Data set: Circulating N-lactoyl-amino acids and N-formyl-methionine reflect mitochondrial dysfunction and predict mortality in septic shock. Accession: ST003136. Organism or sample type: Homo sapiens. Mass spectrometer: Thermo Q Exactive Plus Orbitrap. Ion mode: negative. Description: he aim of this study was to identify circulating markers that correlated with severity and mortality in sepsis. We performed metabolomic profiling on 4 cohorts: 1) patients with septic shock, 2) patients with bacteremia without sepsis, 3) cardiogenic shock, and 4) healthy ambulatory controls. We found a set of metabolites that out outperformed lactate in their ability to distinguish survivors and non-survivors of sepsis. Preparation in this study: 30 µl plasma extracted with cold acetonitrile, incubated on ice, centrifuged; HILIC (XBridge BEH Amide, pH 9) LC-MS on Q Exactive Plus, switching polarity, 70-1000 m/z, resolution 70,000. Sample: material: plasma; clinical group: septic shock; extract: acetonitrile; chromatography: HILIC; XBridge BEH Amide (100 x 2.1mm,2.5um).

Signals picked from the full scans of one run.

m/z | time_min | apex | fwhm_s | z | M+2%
650.852 | 5.47 | 2.0e5 | 8 | - | -
214.956 | 5.47 | 1.9e5 | 15 | - | -
884.764 | 5.47 | 1.7e5 | 5 | - | -
606.863 | 5.47 | 1.6e5 | 7 | - | -
531.883 | 5.47 | 1.5e5 | 7 | - | -
844.829 | 5.47 | 1.4e5 | 6 | - | -
122.960 | 5.47 | 1.1e5 | 12 | - | -
630.902 | 5.47 | 1.1e5 | 6 | - | -
435.905 | 5.47 | 1.1e5 | 8 | - | -
340.927 | 5.47 | 1.1e5 | 8 | - | -
742.777 | 5.47 | 1.1e5 | 13 | - | -
644.801 | 5.47 | 8.9e4 | 12 | - | -
510.885 | 5.47 | 8.7e4 | 10 | - | -
296.919 | 5.47 | 8.4e4 | 6 | - | -
438.904 | 5.47 | 8.4e4 | 6 | - | -
391.896 | 5.47 | 8.1e4 | 15 | - | -
141.955 | 5.47 | 8.1e4 | 15 | - | -
71.878 | 5.47 | 7.8e4 | 5 | - | -
629.861 | 5.47 | 7.2e4 | 5 | - | -
489.874 | 5.47 | 6.2e4 | 5 | - | -
335.930 | 5.49 | 9.1e5 | 9 | - | -
90.047 | 5.49 | 4.7e5 | 3 | - | -
256.947 | 5.49 | 4.3e5 | 15 | - | -
412.908 | 5.49 | 1.3e5 | 12 | - | -
690.809 | 5.49 | 1.2e5 | 8 | - | -
171.006 | 5.49 | 1.2e5 | 13 | - | -
258.964 | 5.49 | 1.1e5 | 12 | - | -
139.000 | 5.49 | 8.9e4 | 16 | - | -
356.923 | 5.49 | 7.3e4 | 13 | - | -
157.012 | 5.51 | 5.2e5 | 10 | - | -
156.978 | 5.51 | 3.6e5 | 13 | - | -
187.109 | 5.51 | 3.0e5 | 5 | - | -
139.994 | 5.51 | 1.3e5 | 19 | - | -
113.001 | 5.51 | 1.1e5 | 12 | - | -
592.831 | 5.51 | 7.8e4 | 8 | - | -
156.012 | 5.51 | 7.6e4 | 12 | - | -
342.971 | 5.53 | 9.2e5 | 6 | - | -
514.995 | 5.53 | 9.1e5 | 3 | - | -
172.012 | 5.53 | 8.7e5 | 6 | - | -
157.000 | 5.53 | 8.4e5 | 13 | 1 | -
156.926 | 5.53 | 8.1e5 | 6 | - | -
479.949 | 5.53 | 8.0e5 | 6 | - | -
319.041 | 5.53 | 7.9e5 | 3 | - | -
157.057 | 5.53 | 7.6e5 | 12 | - | -
283.995 | 5.53 | 7.6e5 | 6 | - | -
414.008 | 5.53 | 7.2e5 | 5 | - | -
97.977 | 5.53 | 5.8e5 | 6 | - | -
440.948 | 5.53 | 5.8e5 | 6 | - | -
191.007 | 5.53 | 4.7e5 | 6 | - | -
147.017 | 5.53 | 4.7e5 | 6 | - | -
156.980 | 5.53 | 4.6e5 | 13 | - | -
678.912 | 5.53 | 4.4e5 | 5 | - | -
260.065 | 5.53 | 4.3e5 | 5 | - | -
217.051 | 5.53 | 3.7e5 | 3 | - | -
577.926 | 5.53 | 3.4e5 | 5 | - | -
419.017 | 5.53 | 3.0e5 | 5 | - | -
244.994 | 5.53 | 3.0e5 | 6 | - | -
326.940 | 5.53 | 3.0e5 | 6 | - | -
538.925 | 5.53 | 2.9e5 | 5 | - | -
442.946 | 5.53 | 2.3e5 | 5 | - | -
481.947 | 5.53 | 2.2e5 | 5 | - | -
718.848 | 5.53 | 2.1e5 | 6 | - | -
339.961 | 5.53 | 2.1e5 | 6 | - | -
437.938 | 5.53 | 2.1e5 | 6 | - | -
155.923 | 5.53 | 2.0e5 | 14 | - | -
484.938 | 5.53 | 2.0e5 | 3 | - | -
158.069 | 5.53 | 1.9e5 | 15 | - | -
202.080 | 5.53 | 1.9e5 | 3 | - | -
344.969 | 5.53 | 1.7e5 | 7 | - | -
187.997 | 5.53 | 1.6e5 | 3 | - | -
620.871 | 5.53 | 1.6e5 | 5 | - | -
288.984 | 5.53 | 1.5e5 | 5 | - | -
579.925 | 5.53 | 1.4e5 | 5 | - | -
257.055 | 5.53 | 1.3e5 | 5 | - | -
172.002 | 5.53 | 1.2e5 | 5 | - | -
314.931 | 5.53 | 1.2e5 | 12 | - | -
675.903 | 5.53 | 1.2e5 | 5 | - | -
367.966 | 5.53 | 1.1e5 | 5 | - | -
582.914 | 5.53 | 1.1e5 | 5 | - | -
157.055 | 5.55 | 5.3e5 | 15 | - | -
175.012 | 5.55 | 4.4e5 | 6 | - | -
157.059 | 5.55 | 4.0e5 | 7 | - | -
358.053 | 5.55 | 3.7e5 | 5 | - | -
92.048 | 5.55 | 3.6e5 | 6 | - | -
219.038 | 5.55 | 3.6e5 | 6 | - | -
170.033 | 5.55 | 3.3e5 | 7 | - | -
268.104 | 5.55 | 3.1e5 | 8 | - | -
205.090 | 5.55 | 2.9e5 | 5 | - | -
424.917 | 5.55 | 2.8e5 | 6 | - | -
170.043 | 5.55 | 2.4e5 | 7 | - | -
169.002 | 5.55 | 2.4e5 | 6 | - | -
88.043 | 5.55 | 2.3e5 | 6 | - | -
156.962 | 5.55 | 2.0e5 | 15 | - | -
89.038 | 5.55 | 1.6e5 | 5 | - | -
157.008 | 5.55 | 1.6e5 | 15 | - | -
213.039 | 5.55 | 1.6e5 | 6 | - | -
144.007 | 5.55 | 1.3e5 | 6 | - | -
222.048 | 5.55 | 1.2e5 | 7 | - | -
323.930 | 5.55 | 1.2e5 | 7 | - | -
369.008 | 5.55 | 1.2e5 | 5 | - | -
168.018 | 5.57 | 8.8e5 | 6 | - | -
263.095 | 5.57 | 7.1e5 | 5 | - | -
112.052 | 5.57 | 6.0e5 | 12 | - | -
521.970 | 5.57 | 5.2e5 | 5 | - | -
265.995 | 5.57 | 5.1e5 | 6 | - | -
262.074 | 5.57 | 3.7e5 | 5 | - | -
363.972 | 5.57 | 3.5e5 | 5 | - | -
211.024 | 5.57 | 2.8e5 | 5 | - | -
230.019 | 5.57 | 2.3e5 | 5 | - | -
168.078 | 5.57 | 2.1e5 | 8 | - | -
328.014 | 5.57 | 2.0e5 | 5 | - | -
214.023 | 5.57 | 1.8e5 | 5 | - | -
461.950 | 5.57 | 1.7e5 | 5 | - | -
274.124 | 5.57 | 1.6e5 | 7 | - | -
157.123 | 5.57 | 1.4e5 | 10 | - | -
131.059 | 5.57 | 1.0e5 | 5 | - | -
210.029 | 5.57 | 9.7e4 | 5 | - | -
310.126 | 5.59 | 6.1e5 | 5 | - | -
156.924 | 5.59 | 5.7e5 | 14 | - | -
277.134 | 5.59 | 5.3e5 | 8 | - | -
316.146 | 5.59 | 2.7e5 | 5 | - | -
244.113 | 5.59 | 1.3e5 | 16 | - | -
267.090 | 5.59 | 1.3e5 | 7 | - | -
448.847 | 5.59 | 9.7e4 | 6 | - | -
166.062 | 5.59 | 7.2e4 | 6 | - | -
136.040 | 5.59 | 6.2e4 | 9 | - | -
127.015 | 5.59 | 6.1e4 | 26 | - | -
114.028 | 5.59 | 6.0e4 | 8 | - | -
179.038 | 5.61 | 8.2e5 | 6 | - | -
252.893 | 5.61 | 4.0e5 | 8 | - | -
350.870 | 5.61 | 2.6e5 | 8 | - | -
221.031 | 5.61 | 2.5e5 | 5 | - | -
211.075 | 5.61 | 1.8e5 | 7 | - | -
229.085 | 5.61 | 1.5e5 | 6 | - | -
265.075 | 5.61 | 1.5e5 | 16 | - | -
115.076 | 5.61 | 8.0e4 | 7 | - | -
154.062 | 5.61 | 7.9e4 | 8 | - | -
130.041 | 5.61 | 3.2e4 | 7 | - | -
155.046 | 5.63 | 9.5e5 | 6 | 1 | -
129.019 | 5.63 | 7.7e5 | 6 | 1 | -
182.032 | 5.63 | 6.0e5 | 7 | - | -
173.093 | 5.63 | 5.6e5 | 6 | - | -
147.030 | 5.63 | 5.1e5 | 6 | - | -
191.056 | 5.63 | 4.7e5 | 6 | - | -
116.960 | 5.63 | 4.3e5 | 7 | - | -
193.035 | 5.63 | 3.8e5 | 6 | - | -
196.926 | 5.63 | 2.0e5 | 13 | - | -
296.882 | 5.63 | 1.3e5 | 6 | - | -
163.025 | 5.63 | 1.3e5 | 5 | - | -
175.025 | 5.63 | 1.1e5 | 5 | - | -
394.859 | 5.63 | 1.0e5 | 18 | - | -
150.023 | 5.63 | 9.8e4 | 6 | - | -
254.891 | 5.63 | 9.7e4 | 9 | - | -
92.026 | 5.63 | 9.4e4 | 14 | - | -
215.033 | 5.63 | 7.8e4 | 5 | - | -
432.815 | 5.63 | 7.8e4 | 5 | - | -
97.965 | 5.63 | 7.7e4 | 16 | - | -
492.837 | 5.63 | 7.1e4 | 6 | - | -
134.047 | 5.63 | 5.9e4 | 6 | - | -
76.970 | 5.63 | 5.8e4 | 6 | - | -
122.036 | 5.63 | 5.2e4 | 5 | - | -
113.036 | 5.63 | 4.5e4 | 7 | - | -
103.022 | 5.63 | 4.4e4 | 6 | - | -
199.001 | 5.65 | 6.4e5 | 5 | - | -
327.153 | 5.65 | 5.5e5 | 5 | - | -
94.981 | 5.65 | 5.4e5 | 7 | - | -
318.096 | 5.65 | 4.8e5 | 5 | - | -
105.019 | 5.65 | 4.7e5 | 6 | - | -
236.861 | 5.65 | 2.9e5 | 6 | - | -
160.949 | 5.65 | 2.8e5 | 6 | - | -
91.030 | 5.65 | 2.3e5 | 9 | - | -
286.060 | 5.65 | 2.0e5 | 5 | - | -
287.076 | 5.65 | 1.9e5 | 5 | - | -
334.839 | 5.65 | 1.5e5 | 6 | - | -
95.986 | 5.65 | 1.5e5 | 7 | - | -
199.013 | 5.65 | 9.0e4 | 5 | - | -
87.020 | 5.65 | 5.8e4 | 9 | - | -
192.958 | 5.65 | 5.5e4 | 6 | - | -
138.020 | 5.65 | 4.2e4 | 5 | - | -
218.007 | 5.67 | 9.5e5 | 5 | - | -
117.019 | 5.67 | 4.0e5 | 5 | - | -
212.160 | 5.67 | 3.8e5 | 5 | - | -
119.048 | 5.67 | 2.8e5 | 5 | - | -
314.005 | 5.67 | 1.5e5 | 5 | - | -
72.970 | 5.67 | 9.3e4 | 6 | - | -
84.009 | 5.67 | 8.6e4 | 6 | - | -
283.264 | 5.67 | 6.8e4 | 6 | - | -
104.044 | 5.67 | 4.4e4 | 5 | - | -
196.983 | 5.70 | 5.6e5 | 5 | - | -
336.971 | 5.70 | 5.1e5 | 3 | - | -
132.067 | 5.70 | 2.0e5 | 3 | - | -
212.065 | 5.72 | 7.8e5 | 6 | - | -
672.970 | 5.72 | 4.9e5 | 8 | - | -
419.063 | 5.72 | 4.7e5 | 6 | - | -
404.998 | 5.72 | 4.7e5 | 8 | - | -
140.107 | 5.72 | 4.0e5 | 33 | - | -
174.037 | 5.72 | 2.6e5 | 13 | - | -
127.997 | 5.74 | 5.4e5 | 6 | - | -
664.984 | 5.74 | 4.1e5 | 6 | - | -
813.015 | 5.74 | 3.9e5 | 8 | - | -
79.451 | 5.74 | 3.9e5 | 5 | - | -
836.976 | 5.74 | 3.7e5 | 8 | - | -
528.067 | 5.74 | 3.6e5 | 7 | - | -
754.974 | 5.74 | 3.3e5 | 10 | - | -
362.982 | 5.74 | 3.1e5 | 22 | - | -
118.969 | 5.74 | 3.0e5 | 13 | - | -
741.006 | 5.74 | 2.1e5 | 9 | - | -
455.014 | 5.76 | 9.0e5 | 34 | - | -
732.056 | 5.76 | 6.7e5 | 6 | - | -
650.054 | 5.76 | 6.0e5 | 6 | - | -
730.050 | 5.76 | 5.1e5 | 6 | - | -
442.030 | 5.76 | 3.6e5 | 6 | - | -
360.027 | 5.76 | 3.2e5 | 5 | - | -
470.051 | 5.76 | 2.1e5 | 7 | - | -
362.033 | 5.76 | 2.0e5 | 6 | - | -
209.004 | 5.78 | 9.3e5 | 34 | - | -
727.019 | 5.78 | 6.4e5 | 8 | - | -
76.257 | 5.78 | 4.6e5 | 34 | - | -
472.037 | 5.78 | 3.7e5 | 14 | - | -
387.280 | 5.78 | 2.4e5 | 13 | - | -
386.769 | 5.78 | 2.2e5 | 10 | - | -
126.006 | 5.78 | 2.2e5 | 37 | - | -
698.999 | 5.78 | 2.0e5 | 7 | - | -
73.002 | 5.78 | 1.9e5 | 7 | - | -
88.563 | 5.78 | 1.6e5 | 8 | - | -
70.340 | 5.80 | 8.8e5 | 22 | - | -
116.972 | 5.80 | 8.2e5 | 33 | - | -
768.021 | 5.80 | 6.1e5 | 11 | - | -
534.017 | 5.80 | 5.6e5 | 9 | - | -
809.022 | 5.80 | 5.4e5 | 10 | - | -
659.002 | 5.80 | 4.5e5 | 7 | - | -
657.499 | 5.80 | 4.4e5 | 11 | - | -
106.986 | 5.80 | 4.2e5 | 10 | - | -
686.018 | 5.80 | 4.1e5 | 9 | - | -
739.502 | 5.80 | 3.9e5 | 11 | - | -
645.016 | 5.80 | 3.7e5 | 11 | - | -
386.993 | 5.80 | 3.7e5 | 32 | - | -
96.759 | 5.80 | 3.5e5 | 33 | - | -
944.008 | 5.80 | 2.4e5 | 10 | - | -
705.985 | 5.80 | 2.3e5 | 7 | - | -
183.014 | 5.80 | 2.2e5 | 7 | - | -
429.024 | 5.80 | 2.2e5 | 8 | - | -
70.451 | 5.80 | 1.6e5 | 14 | - | -
698.500 | 5.82 | 7.1e5 | 6 | - | -
862.003 | 5.82 | 4.8e5 | 11 | - | -
669.480 | 5.82 | 2.7e5 | 7 | - | -
545.974 | 5.82 | 2.3e5 | 6 | - | -
636.044 | 5.82 | 2.2e5 | 8 | - | -
874.486 | 5.82 | 2.0e5 | 10 | - | -
511.027 | 5.82 | 1.8e5 | 8 | - | -
961.048 | 5.84 | 9.3e5 | 21 | 1 | -
280.979 | 5.84 | 2.7e5 | 20 | - | -
140.905 | 5.84 | 2.7e5 | 17 | - | -
838.544 | 5.84 | 2.2e5 | 9 | - | -
401.130 | 5.86 | 8.2e5 | 5 | - | -
223.029 | 5.86 | 8.1e5 | 36 | - | -
850.023 | 5.86 | 4.9e5 | 10 | 2 | -
932.027 | 5.86 | 2.8e5 | 15 | - | -
891.527 | 5.86 | 2.5e5 | 10 | - | -
226.028 | 5.86 | 2.1e5 | 15 | - | -
619.020 | 5.88 | 3.0e5 | 22 | - | -
135.030 | 5.88 | 2.0e5 | 10 | - | -
801.087 | 5.90 | 9.2e5 | 5 | - | -
210.050 | 5.90 | 7.7e5 | 6 | - | -
661.042 | 5.90 | 6.3e5 | 7 | - | -
743.045 | 5.90 | 6.2e5 | 5 | - | -
579.039 | 5.90 | 4.7e5 | 3 | - | -
228.062 | 5.90 | 4.0e5 | 5 | - | -
223.131 | 5.90 | 3.6e5 | 15 | - | -
554.040 | 5.90 | 2.5e5 | 21 | - | -
304.850 | 5.90 | 1.9e5 | 13 | - | -
577.059 | 5.91 | 6.1e5 | 7 | - | -
128.005 | 5.91 | 3.3e5 | 36 | - | -
883.090 | 5.91 | 2.7e5 | 7 | - | -
400.072 | 5.93 | 4.2e5 | 10 | - | -
113.993 | 5.93 | 3.4e5 | 17 | - | -
482.075 | 5.93 | 2.3e5 | 5 | - | -
96.009 | 5.93 | 1.5e5 | 7 | - | -
318.069 | 5.95 | 8.5e5 | 8 | - | -
258.047 | 5.95 | 6.4e5 | 9 | - | -
176.044 | 5.95 | 4.0e5 | 9 | - | -
422.054 | 5.95 | 2.6e5 | 10 | - | -
275.097 | 5.95 | 2.3e5 | 6 | - | -
920.548 | 5.95 | 2.0e5 | 6 | - | -
432.048 | 5.97 | 7.6e5 | 6 | - | -
599.064 | 5.97 | 6.1e5 | 6 | - | -
340.051 | 5.97 | 5.2e5 | 10 | - | -
211.030 | 5.97 | 5.0e5 | 6 | - | -
514.051 | 5.97 | 4.5e5 | 7 | - | -
596.054 | 5.97 | 2.4e5 | 6 | - | -
70.339 | 5.97 | 1.9e5 | 22 | - | -
292.011 | 5.97 | 1.7e5 | 11 | - | -
295.052 | 5.99 | 8.6e5 | 7 | - | -
239.078 | 5.99 | 7.6e5 | 6 | - | -
179.056 | 5.99 | 7.0e5 | 6 | - | -
459.059 | 5.99 | 6.6e5 | 6 | - | -
541.062 | 5.99 | 3.9e5 | 6 | - | -
293.034 | 5.99 | 3.2e5 | 7 | - | -
114.020 | 5.99 | 2.5e5 | 7 | - | -
126.017 | 5.99 | 1.9e5 | 9 | - | -
208.020 | 5.99 | 1.5e5 | 7 | - | -
72.009 | 5.99 | 1.3e5 | 11 | - | -
377.056 | 6.01 | 8.1e5 | 7 | - | -
623.065 | 6.01 | 3.5e5 | 5 | - | -
113.036 | 6.01 | 3.4e5 | 6 | - | -
141.044 | 6.01 | 3.2e5 | 8 | - | -
780.503 | 6.01 | 3.1e5 | 21 | - | -
255.233 | 6.01 | 1.8e5 | 17 | - | -
140.988 | 6.03 | 2.5e5 | 25 | - | -
141.048 | 6.03 | 1.9e5 | 14 | - | -
275.039 | 6.05 | 8.2e5 | 5 | - | -
319.052 | 6.05 | 5.7e5 | 5 | - | -
101.061 | 6.07 | 8.5e5 | 20 | - | -
141.935 | 6.07 | 4.6e5 | 8 | - | -
140.108 | 6.07 | 4.6e5 | 11 | - | -
307.115 | 6.09 | 5.4e5 | 5 | - | -
87.009 | 6.09 | 2.2e5 | 14 | - | -
125.993 | 6.09 | 1.4e5 | 20 | - | -
338.095 | 6.11 | 6.5e5 | 5 | - | -
420.098 | 6.11 | 4.7e5 | 5 | - | -
81.991 | 6.11 | 4.2e5 | 25 | - | -
286.974 | 6.13 | 3.1e5 | 10 | - | -
774.941 | 6.13 | 2.5e5 | 10 | - | -
141.042 | 6.14 | 8.1e5 | 15 | - | -
545.973 | 6.14 | 4.2e5 | 15 | - | -
265.017 | 6.14 | 3.7e5 | 10 | - | -
565.969 | 6.14 | 3.7e5 | 10 | - | -
938.946 | 6.14 | 3.3e5 | 6 | - | -
429.024 | 6.14 | 3.2e5 | 20 | - | -
639.957 | 6.14 | 3.1e5 | 20 | - | -
763.462 | 6.14 | 2.8e5 | 18 | - | -
108.007 | 6.14 | 2.4e5 | 31 | - | -
247.985 | 6.14 | 2.0e5 | 20 | - | -
354.016 | 6.14 | 1.6e5 | 11 | - | -
98.025 | 6.14 | 1.6e5 | 20 | - | -
537.017 | 6.16 | 4.4e5 | 33 | - | -
305.199 | 6.16 | 2.7e5 | 7 | - | -
804.465 | 6.16 | 2.0e5 | 8 | - | -
123.026 | 6.16 | 1.7e5 | 11 | - | -
680.958 | 6.18 | 8.7e5 | 20 | 1 | -
874.487 | 6.18 | 4.4e5 | 8 | - | -
792.483 | 6.18 | 4.2e5 | 10 | - | -
304.844 | 6.18 | 4.1e5 | 8 | - | -
155.033 | 6.18 | 3.8e5 | 36 | - | -
967.966 | 6.18 | 3.5e5 | 7 | - | -
645.017 | 6.18 | 2.9e5 | 9 | - | -
856.945 | 6.18 | 2.7e5 | 17 | - | -
305.057 | 6.18 | 2.6e5 | 13 | - | -
782.959 | 6.18 | 2.3e5 | 6 | - | -
329.988 | 6.18 | 2.2e5 | 23 | - | -
223.130 | 6.18 | 2.2e5 | 6 | - | -
82.114 | 6.18 | 2.0e5 | 9 | - | -
832.984 | 6.20 | 9.0e5 | 9 | 2 | -
616.497 | 6.20 | 6.8e5 | 10 | 2 | -
727.019 | 6.20 | 6.0e5 | 7 | - | -
387.006 | 6.20 | 5.3e5 | 15 | - | -
803.963 | 6.20 | 5.2e5 | 10 | - | -
768.021 | 6.20 | 5.2e5 | 9 | - | -
780.502 | 6.20 | 4.7e5 | 7 | 2 | -
628.478 | 6.20 | 4.3e5 | 10 | - | -
729.975 | 6.20 | 4.0e5 | 11 | - | -
79.451 | 6.20 | 3.9e5 | 9 | - | -
891.024 | 6.20 | 3.9e5 | 8 | - | -
305.052 | 6.20 | 3.1e5 | 13 | - | -
879.548 | 6.20 | 3.0e5 | 6 | 2 | -
673.029 | 6.20 | 2.9e5 | 17 | - | -
966.959 | 6.20 | 2.9e5 | 15 | - | -
770.977 | 6.20 | 2.8e5 | 16 | - | -
305.083 | 6.20 | 2.7e5 | 14 | - | -
845.465 | 6.20 | 2.6e5 | 16 | 2 | -
838.545 | 6.20 | 2.5e5 | 8 | - | -
371.015 | 6.20 | 2.3e5 | 33 | - | -
328.000 | 6.20 | 2.1e5 | 21 | - | -
223.057 | 6.20 | 2.0e5 | 31 | - | -
127.997 | 6.22 | 7.8e5 | 15 | - | -
305.047 | 6.22 | 7.4e5 | 34 | - | -
778.992 | 6.22 | 7.3e5 | 11 | - | -
141.030 | 6.22 | 7.2e5 | 23 | - | -
698.500 | 6.22 | 6.9e5 | 9 | - | -
533.992 | 6.22 | 6.6e5 | 11 | 2 | -
955.987 | 6.22 | 5.5e5 | 8 | - | -
850.024 | 6.22 | 5.4e5 | 7 | - | -
469.057 | 6.22 | 5.3e5 | 6 | - | -
223.035 | 6.22 | 4.8e5 | 37 | - | -
721.959 | 6.22 | 4.7e5 | 15 | - | -
647.972 | 6.22 | 4.5e5 | 22 | - | -
914.986 | 6.22 | 4.4e5 | 10 | 2 | -
606.970 | 6.22 | 4.0e5 | 11 | - | -
553.013 | 6.22 | 4.0e5 | 11 | - | -
821.504 | 6.22 | 4.0e5 | 7 | - | -
884.956 | 6.22 | 3.8e5 | 16 | - | -
616.020 | 6.22 | 3.7e5 | 7 | - | -
676.993 | 6.22 | 3.2e5 | 14 | - | -
73.002 | 6.22 | 3.2e5 | 10 | - | -
942.997 | 6.22 | 2.9e5 | 5 | - | -
944.508 | 6.22 | 2.8e5 | 8 | - | -
850.524 | 6.22 | 2.3e5 | 8 | - | -
659.953 | 6.22 | 2.1e5 | 11 | - | -
698.025 | 6.22 | 1.8e5 | 8 | - | -
689.475 | 6.22 | 1.8e5 | 13 | - | -
